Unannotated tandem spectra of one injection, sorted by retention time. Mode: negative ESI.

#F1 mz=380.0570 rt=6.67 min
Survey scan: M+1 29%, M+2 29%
strong (>30%): 105.9990 146.0510 173.0177 174.0413 181.0679 211.0847 259.0396
medium (5-30%): 41.9960 97.0393 112.0400 124.0384 128.0325 141.0395 142.0291 155.0777 158.0243 169.0668 179.0410 183.0700 227.0566 254.0791 306.0772 363.0143

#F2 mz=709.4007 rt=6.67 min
strong (>30%): 709.3913
medium (5-30%): 428.2121 679.4010
weak (<5%): 97.0393 114.0509 115.0480 116.0312 145.0627 155.0462 174.0321 174.0395 197.1427 220.0836 231.0546 308.1382 312.1917 337.9619 354.2042 387.0276 398.2060 415.0328 437.2469 437.2645 562.9024 650.0047 679.3314 691.3712 707.1514

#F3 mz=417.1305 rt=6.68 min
strong (>30%): 171.0090 174.0431 297.0853
medium (5-30%): 78.9626 88.0357 114.0194 130.0484 152.9972 156.0311
weak (<5%): 223.0514 296.0255

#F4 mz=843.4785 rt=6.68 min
strong (>30%): 843.4758
medium (5-30%): 297.0853
weak (<5%): 152.9920 170.9998 415.0470 426.2892 427.2733 523.2736 530.2653 622.2147 622.2428 780.4539 840.8049

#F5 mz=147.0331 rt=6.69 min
strong (>30%): 57.0388 85.0334 101.0257
medium (5-30%): 55.0226 103.0397 103.0597 103.0711 129.0281 129.0441
weak (<5%): 41.0048 41.0426 74.0265 102.0608

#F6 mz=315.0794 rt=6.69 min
strong (>30%): 102.0551 128.0372 146.0476
medium (5-30%): 168.0233
weak (<5%): 100.0409

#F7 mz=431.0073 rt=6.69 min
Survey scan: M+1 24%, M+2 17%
strong (>30%): 196.0276 388.9899 389.0149 415.0355 431.0079
medium (5-30%): 59.0114 71.0125 78.9588 115.0434 174.0394 178.0027 196.0374 286.1417 290.0124 343.0203 371.9595

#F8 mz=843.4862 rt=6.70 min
strong (>30%): 196.0768 214.0819 435.1602 843.4962
medium (5-30%): 100.0395 170.0841 174.0357 435.1778 527.9511

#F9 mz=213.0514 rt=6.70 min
strong (>30%): 42.0005 73.0457

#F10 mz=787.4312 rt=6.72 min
strong (>30%): 784.1477
medium (5-30%): 346.0586 405.1672 437.0820 757.4031 785.1396
weak (<5%): 347.0447 359.0385 387.0439 405.1474 438.0843 438.1019 439.0760 542.0820 758.4398 784.9427 785.0923 785.1750

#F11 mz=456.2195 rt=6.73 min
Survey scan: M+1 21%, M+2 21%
strong (>30%): 115.0524 145.0643 269.1202 456.2202
medium (5-30%): 96.9742 114.0583 127.0470 144.0759 154.0609 187.0726 195.0863 203.0617 208.1226 252.1452 261.0696 267.1529 270.1261 270.1585 281.1153 298.1930 299.1304 327.1841 340.2049 359.0359 382.2187 426.1933 426.2049 438.1902

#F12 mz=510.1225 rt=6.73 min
strong (>30%): 346.0586 510.1270
medium (5-30%): 78.9588 96.9756 136.0497 145.0558 168.0305 212.1086 241.0165 243.0189 269.1225 299.1425 382.2296 426.2049 456.2021 456.2232 457.2171

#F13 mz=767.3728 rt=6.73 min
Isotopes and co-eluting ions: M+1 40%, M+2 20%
strong (>30%): 767.3625
medium (5-30%): 582.0206 696.1338
weak (<5%): 174.0319 353.0334 408.0147 429.0816 429.7222 510.1302 540.0491 664.0941 696.1820 707.9918 723.2980 737.3250

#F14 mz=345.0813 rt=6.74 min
strong (>30%): 154.0592
medium (5-30%): 78.9600 93.0531 110.0705 136.0497 154.0086 168.0341 173.9634 174.0282 184.1094 188.9762 188.9898 253.1257 285.1109 285.1275 315.1279

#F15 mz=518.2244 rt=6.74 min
strong (>30%): 115.0539 145.0592 343.1632 373.1798 428.2176 488.1969 488.2125 518.2167
medium (5-30%): 114.0523 131.0437 132.0284 180.1123 201.1021 242.1435 328.0463 343.1867 354.1907 428.1856 483.1865 488.2342 500.2042

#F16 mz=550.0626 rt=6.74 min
strong (>30%): 359.0413
medium (5-30%): 146.0492 168.0341 312.9516 353.0175 359.0173 360.0324 381.0191 381.1014 490.0086 506.1930 528.2673

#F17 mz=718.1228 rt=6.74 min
strong (>30%): 718.1300
medium (5-30%): 146.0458 359.0306 403.6611 489.9993 506.2341 550.0413 550.0940 686.0753 686.1010

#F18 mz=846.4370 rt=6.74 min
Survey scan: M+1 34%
strong (>30%): 448.0040 490.0055 550.0051 550.0248 718.1300 802.4038 803.3952 806.1417

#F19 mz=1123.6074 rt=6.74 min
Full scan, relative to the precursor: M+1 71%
strong (>30%): 1123.6162
weak (<5%): 619.6409 806.1296 846.3998 846.4285 846.4775 847.4180 847.4712

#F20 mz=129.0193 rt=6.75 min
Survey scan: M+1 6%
strong (>30%): 101.0271

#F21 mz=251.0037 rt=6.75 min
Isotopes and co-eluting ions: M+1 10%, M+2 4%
strong (>30%): 188.9840
medium (5-30%): 42.9990 85.0295 101.0299 120.9808 129.0185 155.0147
weak (<5%): 111.0279 160.9735 189.9840

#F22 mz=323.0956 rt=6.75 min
strong (>30%): 116.0175 128.0340 146.0459 154.0609 168.0287
medium (5-30%): 74.0023 74.0120 78.9563 86.0209 87.0077 88.0423 100.0423 101.0257 102.0522 110.0735 115.0057 116.0372 120.0168 132.0300 137.0349 141.0444 158.0224 171.0549 241.0035

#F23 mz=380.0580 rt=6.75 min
strong (>30%): 41.9987 78.9613 83.0138 97.0421 106.0004 145.0965 146.0425 151.0533 152.9954 154.0592 155.0479 155.0847 171.0052 202.1177 202.1277 215.1585 259.0394 294.0656 301.1509
medium (5-30%): 74.0193 96.9673 98.0218 102.0025 115.0494 120.0060 126.0149 126.0511 127.0406

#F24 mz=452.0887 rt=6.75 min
strong (>30%): 261.0788
medium (5-30%): 78.9576 115.0057 115.0479 145.0575 146.0476 187.0631 231.0630 253.0520

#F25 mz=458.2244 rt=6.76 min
strong (>30%): 114.0554 115.0494 128.0308 145.0609 258.1221 313.1407 343.1633 359.0414 371.1171 375.0308 428.2032 440.1986
medium (5-30%): 127.0470 128.0420 184.1056 198.0828 239.1399 242.1457 251.1489 261.0583 273.1089 312.1891 324.1515 354.2119 360.0378 401.1554 441.1455

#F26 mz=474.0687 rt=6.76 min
strong (>30%): 115.0494 345.0192 345.0348 430.2176 444.0662 458.2243
medium (5-30%): 78.9588 132.0300 145.0592 244.1000 258.1176 313.1556 339.0371 345.0061 354.2067 360.0511 371.0955 414.0484 428.2206 430.1651 445.0349 456.2593 458.1973

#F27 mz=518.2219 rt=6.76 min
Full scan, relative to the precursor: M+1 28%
strong (>30%): 132.0300 343.1816 373.1691 500.2232 503.1187
medium (5-30%): 282.0349 282.0491 342.1437 355.1779 414.2029 470.1976 488.2095 516.5740

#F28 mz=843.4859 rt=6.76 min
strong (>30%): 664.1160 843.4797
medium (5-30%): 261.0652 527.9413 664.1414

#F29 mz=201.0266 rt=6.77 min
strong (>30%): 59.0136 80.9629

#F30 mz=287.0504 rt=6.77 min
strong (>30%): 74.0205 88.0436 115.0012 128.0356 132.0284

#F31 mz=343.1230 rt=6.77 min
strong (>30%): 101.0229 116.0175 128.0356 146.0492 154.0609 168.0305 173.0287
medium (5-30%): 71.0160 89.0312 115.0012 119.0321 130.0484 132.0219 174.0320 179.0597 253.0296 283.2657

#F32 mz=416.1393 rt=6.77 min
strong (>30%): 154.0574 168.0305 301.1534 331.1586
medium (5-30%): 128.0308 145.0948 152.9937 171.0107 173.1027 186.1206 215.1481 257.1545 261.0629 269.0050 313.1481 372.2278 386.1710 386.2207

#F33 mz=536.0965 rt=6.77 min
strong (>30%): 154.0592 168.0287 345.0244 359.0280 359.0440
medium (5-30%): 93.0423 145.0931 301.1485 345.0035 492.1635 492.1916

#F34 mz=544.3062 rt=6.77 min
strong (>30%): 146.0475 353.0308 359.0466 398.2001 500.2797 514.2899
medium (5-30%): 145.0626 146.0543 154.0557 202.1377 345.0269 367.0517 368.0592 375.0144 500.2609 527.0054 527.2216

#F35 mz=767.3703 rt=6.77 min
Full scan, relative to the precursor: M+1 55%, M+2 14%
strong (>30%): 767.3665
medium (5-30%): 673.2214 708.0592 737.3900
weak (<5%): 290.1008 537.2642 582.0004 673.2433 673.2761 673.3453 737.3403 749.3389 764.9512

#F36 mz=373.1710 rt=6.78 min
strong (>30%): 59.0125 88.0383 109.0425 115.0042 131.0470 145.0626 150.0086 151.0844 168.0324 195.0510 239.1529 258.1469 329.1136 335.0747 338.1709 373.1718

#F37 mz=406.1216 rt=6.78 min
strong (>30%): 61.9883 88.0436 197.0716 239.1442

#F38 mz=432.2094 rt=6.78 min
strong (>30%): 115.0539 358.1659 370.1730 388.1893
medium (5-30%): 86.0248 145.0592 145.0999 154.0592 168.0214 202.1097 215.1502 244.1329 259.1479 370.1406 370.1838 402.2170 414.1856

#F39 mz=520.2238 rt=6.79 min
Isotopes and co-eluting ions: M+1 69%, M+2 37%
strong (>30%): 115.0494 145.0643 196.1042 210.0793 210.0916 237.0974 299.1328 313.1357 335.0593 354.2172 379.0524 398.2057 428.2089 458.1521 458.2062 458.2333 520.2243

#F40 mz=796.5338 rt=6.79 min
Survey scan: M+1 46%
strong (>30%): 664.1014 796.5319
medium (5-30%): 335.0695 346.0613 397.0009 408.0063 408.0204 664.0544 665.1049 665.1447 737.0427 752.4963 752.5271

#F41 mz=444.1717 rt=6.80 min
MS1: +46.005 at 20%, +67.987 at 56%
strong (>30%): 145.0627 223.0829 428.2149
medium (5-30%): 87.0064 89.0259 100.0367 114.0539 115.0525 119.0352 145.0474 153.0702 154.0610 155.0480 167.0812 170.0988 173.0491 179.0917 223.0955 239.1508 242.1502 255.1822 283.1357 312.2189 313.1482 354.1988 354.2200 371.1254 398.2059

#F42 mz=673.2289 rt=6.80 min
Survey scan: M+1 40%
strong (>30%): 290.0890 428.2091 472.2475 673.2217
medium (5-30%): 87.0117 115.0525 145.0542 145.0610 167.0793 170.0548 184.1114 242.1523 283.1405 313.1507 354.2068 398.1947 442.2235 454.2208 572.1848

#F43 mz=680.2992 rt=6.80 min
strong (>30%): 680.3058
medium (5-30%): 290.0818 370.1569 414.1830 555.9662 555.9861 556.0093 556.9971 636.2393 636.2712 673.0430 673.2107 673.2982

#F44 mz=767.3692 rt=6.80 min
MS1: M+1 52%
strong (>30%): 767.3629
medium (5-30%): 680.3168 737.3673 749.3430
weak (<5%): 298.1422 370.1569 458.9888 549.2806 573.0085 573.0354 672.1028 680.2582 680.3278 686.1051 708.0670 708.1118 749.3776 764.9360 764.9787

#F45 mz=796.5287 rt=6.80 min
strong (>30%): 796.5361
medium (5-30%): 537.2676 680.2948 752.4850 767.3551 767.3862
weak (<5%): 458.9978 680.2692 695.4893 708.0594 767.4407 768.3831

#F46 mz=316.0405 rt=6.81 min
strong (>30%): 78.9588 110.0411 134.0544 146.0544 225.8449
medium (5-30%): 102.0537 127.0518 128.0325 154.0627 158.9229 169.0613 169.1015 174.9787 210.9928 223.0724 223.8959 224.8346 227.8173

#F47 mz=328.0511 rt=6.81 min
strong (>30%): 41.9987 110.0441 115.0088 134.0430 154.0592
medium (5-30%): 93.0477 128.0309 137.0366 198.9520 212.1373 238.0742

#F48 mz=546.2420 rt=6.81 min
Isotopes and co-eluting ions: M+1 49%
strong (>30%): 281.1602 546.2354
medium (5-30%): 59.0125 119.0306 142.0475 160.0550 210.0896 321.1279

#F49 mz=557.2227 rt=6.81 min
strong (>30%): 154.0558 170.0530 323.1177 323.1480 359.0468 397.1663 397.1859 398.1694 398.2087 420.1898 441.2047 442.1821 442.1999 472.2444 513.1754 513.2645 527.2476 539.1910 546.2386

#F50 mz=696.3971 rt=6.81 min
strong (>30%): 696.4011
medium (5-30%): 328.0388 346.0510 408.0092 429.0498 439.2618 441.2460 655.0692 664.1089
weak (<5%): 328.0465 397.0207 522.0433 633.0605 655.0403 665.1051 665.1341 678.3355

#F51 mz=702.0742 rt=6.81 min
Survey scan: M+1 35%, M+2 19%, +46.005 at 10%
strong (>30%): 702.0823
medium (5-30%): 346.0379 408.0007 436.1868 441.2548 664.1488 696.1157 696.1527 696.2454 696.3196 696.3677 696.4234 696.4456 697.1429

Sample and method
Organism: Homo sapiens
MS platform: ABI Sciex 6600 TripleTOF
Sample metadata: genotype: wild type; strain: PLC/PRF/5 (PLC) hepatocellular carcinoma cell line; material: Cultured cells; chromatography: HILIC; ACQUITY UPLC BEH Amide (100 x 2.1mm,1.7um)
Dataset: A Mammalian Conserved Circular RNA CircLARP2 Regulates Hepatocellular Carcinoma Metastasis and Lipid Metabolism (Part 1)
